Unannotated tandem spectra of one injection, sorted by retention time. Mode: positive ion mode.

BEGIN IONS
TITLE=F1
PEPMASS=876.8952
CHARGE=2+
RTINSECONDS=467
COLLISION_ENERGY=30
188.0733 36
233.0963 93
244.0927 34
246.0767 42
261.0892 73
263.1014 54
280.1290 48
376.1163 100
559.2548 31
687.7968 38
688.3124 27
723.3347 53
874.3822 32
891.3975 26
985.4533 27
1002.4758 49
1114.5187 30
1117.4865 78
1118.4750 40
1213.5894 39
1374.5760 41
1375.5924 32
END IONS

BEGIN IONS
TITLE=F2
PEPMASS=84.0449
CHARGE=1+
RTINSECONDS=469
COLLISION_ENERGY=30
55.0551 3
56.0506 20
56.9655 1
71.9530 1
84.0453 100
END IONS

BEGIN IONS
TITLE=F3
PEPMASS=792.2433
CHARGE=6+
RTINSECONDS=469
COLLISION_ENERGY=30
533.3040 29
569.2582 24
773.3170 20
790.4137 27
794.9084 100
795.4174 81
795.9081 33
886.3715 68
887.3688 32
919.4559 41
920.4586 23
920.7490 29
921.4951 21
938.4989 29
938.7471 20
959.5081 21
1032.5566 22
1133.5812 29
1134.5847 18
1262.6261 28
1263.6284 22
1588.8463 20
END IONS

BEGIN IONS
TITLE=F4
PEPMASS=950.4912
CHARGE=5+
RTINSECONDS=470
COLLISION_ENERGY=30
533.3005 26
794.9077 39
795.4156 35
919.4578 39
947.2871 24
947.4807 33
947.7020 30
950.5030 33
959.5084 26
1046.0653 26
1094.8116 23
1098.8425 31
1099.0844 53
1099.3264 100
1099.5684 89
1099.8105 48
1100.0873 29
1133.5631 27
1251.3364 24
1262.6094 30
1588.8408 43
1589.8138 36
END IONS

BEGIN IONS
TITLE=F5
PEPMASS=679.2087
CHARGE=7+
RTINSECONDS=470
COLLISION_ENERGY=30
327.2041 22
530.1972 21
533.3007 30
569.2570 60
662.3533 23
746.3843 21
746.9067 15
757.3140 17
773.3170 27
790.4225 27
794.9073 100
795.4168 83
795.9044 35
886.3674 53
887.3778 24
919.4558 39
920.4687 32
939.0184 15
1032.5286 21
1133.5735 31
1134.5847 14
1262.6219 28
END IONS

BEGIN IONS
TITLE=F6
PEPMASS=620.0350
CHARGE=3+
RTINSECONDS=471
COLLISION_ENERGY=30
132.1023 20
171.1133 32
199.1087 36
226.1185 22
330.2049 36
621.8821 18
656.9202 39
657.4183 21
714.4307 21
742.4526 22
742.9505 38
743.4501 26
750.9478 100
751.4544 64
751.9636 32
755.9496 41
756.4434 34
764.9579 34
765.4575 30
850.0126 19
850.5039 19
854.9998 17
END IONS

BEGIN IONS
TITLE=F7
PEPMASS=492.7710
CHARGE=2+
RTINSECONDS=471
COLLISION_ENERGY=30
70.0661 26
71.8119 16
72.0815 100
74.0970 12
84.0819 16
86.0977 14
88.0401 21
90.0555 30
129.1023 27
159.0775 13
170.0460 31
187.0714 22
205.0830 70
254.1522 16
369.1786 34
458.2238 13
481.3147 15
527.3145 16
550.3090 12
568.3089 14
663.3734 21
681.3960 18
END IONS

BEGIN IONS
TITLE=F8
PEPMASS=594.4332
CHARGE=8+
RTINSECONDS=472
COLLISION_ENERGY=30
327.2041 21
405.2098 24
530.1972 18
533.3024 32
569.2550 84
570.2668 21
631.8117 23
662.3533 22
695.8602 41
696.3653 19
719.6063 24
790.4015 25
794.9068 100
795.4207 71
795.9312 35
796.4212 23
919.4612 43
920.4669 25
1032.5286 23
1133.6068 31
1262.6221 28
4639.8989 19
END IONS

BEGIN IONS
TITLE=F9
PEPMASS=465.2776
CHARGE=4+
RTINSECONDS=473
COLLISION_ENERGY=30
132.1024 100
149.0231 48
171.1130 38
226.1181 40
438.2747 27
565.8625 41
621.3782 80
621.8786 54
656.9232 70
670.9073 29
671.4186 28
705.4289 27
705.9260 49
706.4265 50
715.4320 30
742.9539 35
750.9483 54
751.4555 65
751.9662 27
755.9505 71
756.4452 55
765.4639 28
END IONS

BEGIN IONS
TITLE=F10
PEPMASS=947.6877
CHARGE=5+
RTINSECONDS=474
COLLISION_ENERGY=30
519.2875 33
776.4061 27
787.8994 42
788.4241 25
788.9072 26
905.4499 43
944.2804 31
944.4731 28
945.4925 28
952.5075 25
1091.5552 26
1095.5681 78
1095.8090 100
1096.0842 92
1096.3252 45
1096.5662 47
1119.5485 25
1247.0237 33
1248.6123 33
1284.6941 25
1574.8242 36
1575.8323 32
END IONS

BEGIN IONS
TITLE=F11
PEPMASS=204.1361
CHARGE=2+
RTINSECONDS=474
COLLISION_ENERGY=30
69.0705 2
84.0811 36
86.0969 18
101.1083 3
103.0548 7
120.0810 100
121.0844 8
128.9507 4
129.1022 32
132.1017 4
147.1125 10
243.1696 11
260.1952 19
261.2014 3
END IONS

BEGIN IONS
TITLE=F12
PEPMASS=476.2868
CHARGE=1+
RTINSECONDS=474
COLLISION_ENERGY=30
71.0498 3
73.0656 3
87.0450 3
89.0603 8
114.0601 13
115.0564 100
117.0916 3
133.0674 8
158.0869 8
159.0830 56
160.0851 2
202.1107 2
203.1089 18
END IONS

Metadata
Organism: Homo sapiens
MS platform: Agilent 6545 QTOF
Preparation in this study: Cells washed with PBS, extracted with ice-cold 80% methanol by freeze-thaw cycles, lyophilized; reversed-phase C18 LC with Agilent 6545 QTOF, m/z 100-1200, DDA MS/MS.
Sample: genotype: control (empty vector); material: breast cancer cells; extract: 80% methanol; strain: MDA-MB-231; chromatography: Reversed phase; Agilent InfityLab Poroshell 120 SB-C18 (100 x 2.1mm, 2.7um)
Title: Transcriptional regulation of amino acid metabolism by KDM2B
